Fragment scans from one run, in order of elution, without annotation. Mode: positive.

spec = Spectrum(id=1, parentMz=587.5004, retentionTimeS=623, MZ=np.array([103.009, 109.099, 124.088, 125.024, 153.090, 195.092, 195.979, 216.923, 217.950, 227.960, 233.016, 233.035, 235.966, 236.195, 242.290, 254.098, 255.005, 255.064, 282.270, 284.292, 300.950, 329.159, 367.209, 386.046, 386.963, 391.207, 414.336, 429.293, 453.007, 468.892, 494.863, 494.910, 553.848, 573.430, 584.396, 587.494]), height=np.array([9, 10, 14, 10, 11, 9, 13, 13, 9, 10, 13, 17, 17, 9, 9, 9, 13, 17, 9, 9, 9, 9, 13, 9, 17, 10, 10, 9, 10, 11, 11, 15, 10, 12, 14, 100]))

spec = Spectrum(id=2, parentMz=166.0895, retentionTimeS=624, MZ=np.array([83.060, 84.043, 85.042, 105.921, 107.057, 108.003, 121.075, 122.068, 123.075, 124.087, 125.045, 125.080, 125.088, 126.100, 137.098, 141.828, 148.085, 149.082, 149.103, 151.013]), height=np.array([4, 9, 4, 3, 6, 2, 3, 3, 3, 100, 3, 9, 7, 3, 2, 3, 8, 2, 4, 5]))

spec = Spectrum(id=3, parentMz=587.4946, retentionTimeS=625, MZ=np.array([142.940, 148.018, 175.143, 182.987, 183.062, 193.993, 195.973, 200.118, 213.986, 216.919, 235.971, 236.954, 237.141, 254.281, 263.953, 292.967, 293.217, 303.945, 320.950, 386.966, 409.024, 414.971, 418.308, 428.921, 437.173, 455.238, 457.409, 476.329, 487.832, 498.320, 552.364, 583.366, 583.909, 585.266, 585.408, 587.503]), height=np.array([7, 5, 6, 7, 6, 6, 5, 6, 6, 8, 10, 5, 5, 6, 7, 5, 6, 5, 6, 11, 7, 7, 9, 6, 7, 5, 6, 8, 7, 6, 6, 5, 11, 7, 7, 100]))

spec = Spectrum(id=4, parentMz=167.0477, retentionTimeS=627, MZ=np.array([83.060, 109.000, 124.087, 124.113, 125.080, 125.112, 126.067, 149.086, 150.072]), height=np.array([3, 5, 100, 4, 8, 5, 2, 4, 2]))

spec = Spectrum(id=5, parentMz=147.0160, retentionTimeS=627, MZ=np.array([80.048, 120.053, 121.967, 122.970, 123.964, 123.986, 133.955]), height=np.array([3, 2, 3, 8, 100, 4, 4]))

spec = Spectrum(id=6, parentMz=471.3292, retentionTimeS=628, MZ=np.array([90.974, 124.049, 132.985, 135.007, 148.008, 154.070, 155.072, 166.043, 181.089, 190.020, 233.033, 238.948, 239.121, 249.992, 257.077, 267.132, 276.086, 282.320, 286.072, 295.892, 300.970, 307.103, 333.024, 334.168, 337.110, 389.989, 393.216, 413.271, 425.182, 427.263, 467.364, 468.057, 469.156, 469.245, 469.357, 471.328]), height=np.array([3, 6, 3, 4, 5, 4, 8, 3, 3, 3, 7, 6, 3, 5, 5, 5, 7, 4, 5, 5, 4, 4, 4, 4, 3, 3, 5, 7, 5, 4, 6, 4, 9, 6, 4, 100]))

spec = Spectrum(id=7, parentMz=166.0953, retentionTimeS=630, MZ=np.array([84.043, 84.062, 119.080, 123.092, 124.056, 124.087, 125.073, 148.083, 149.077, 166.098]), height=np.array([5, 1, 1, 3, 3, 62, 8, 4, 2, 100]))

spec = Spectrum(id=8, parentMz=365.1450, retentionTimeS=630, MZ=np.array([83.010, 87.978, 90.977, 107.062, 123.041, 150.028, 153.038, 158.964, 162.996, 163.075, 195.974, 209.073, 209.110, 221.043, 223.132, 226.952, 240.121, 240.965, 253.929, 275.165, 295.895, 297.999, 300.128, 306.214, 307.156, 309.209, 318.154, 319.081, 363.166, 363.199, 363.261]), height=np.array([7, 8, 74, 6, 9, 10, 8, 68, 6, 6, 6, 7, 11, 14, 8, 100, 6, 8, 9, 8, 11, 8, 6, 10, 12, 8, 7, 7, 7, 9, 6]))

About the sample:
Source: Homo sapiens
Acquired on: impact
This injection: method: C18 reverse phase, ESI positive, Maxis Impact HD; material: feces; clinical group: healthy; extract: ethanol-water (9:1); time: day 0
Study: Malawi Legume Study
Tags: Stool, metabolomics
